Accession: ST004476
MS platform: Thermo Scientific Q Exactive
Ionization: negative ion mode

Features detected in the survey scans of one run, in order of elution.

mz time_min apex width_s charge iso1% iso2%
80.965 2.31 1.5e5 7 - - -
345.243 2.31 1.3e5 4 - - -
232.024 2.31 1.3e5 5 - - -
399.220 2.31 1.2e5 4 - - -
289.217 2.31 1.1e5 5 - - -
273.186 2.31 6.8e5 5 - - -
168.066 2.31 3.4e5 6 - - -
379.251 2.31 2.8e5 5 - - -
297.280 2.31 2.7e5 5 - - -
295.263 2.31 2.5e5 5 - - -
225.113 2.31 1.4e5 4 - - -
587.504 2.31 1.2e5 3 - - -
263.013 2.32 4.6e5 5 - - -
128.035 2.32 1.5e5 52 - - -
390.229 2.32 1.2e5 6 - - -
108.046 2.32 1.1e5 41 - - -
314.215 2.32 1.1e5 3 - - -
269.139 2.32 7.7e5 5 1 16 13
270.005 2.32 1.2e5 3 - - -
150.056 2.33 2.2e5 6 - - -
321.171 2.33 2.1e5 6 - - -
339.927 2.33 1.8e5 12 - - -
274.190 2.33 1.5e5 5 - - -
324.200 2.33 1.1e5 5 - - -
285.596 2.33 3.0e5 4 2 37 -
303.060 2.33 1.8e5 2 - - -
567.535 2.33 1.8e5 3 - - -
82.030 2.33 1.8e5 7 - - -
141.020 2.33 1.6e5 21 - - -
162.112 2.33 1.4e5 3 - - -
263.131 2.33 1.3e5 2 - - -
377.236 2.33 1.2e5 4 - - -
235.953 2.34 2.4e5 15 - - -
300.199 2.34 2.0e5 4 - - -
145.077 2.34 1.9e5 57 - - -
191.180 2.34 1.7e5 2 - - -
563.504 2.34 1.5e5 3 - - -
138.056 2.34 1.4e5 7 - - -
350.175 2.34 1.3e5 4 - - -
585.488 2.34 1.1e5 3 - - -
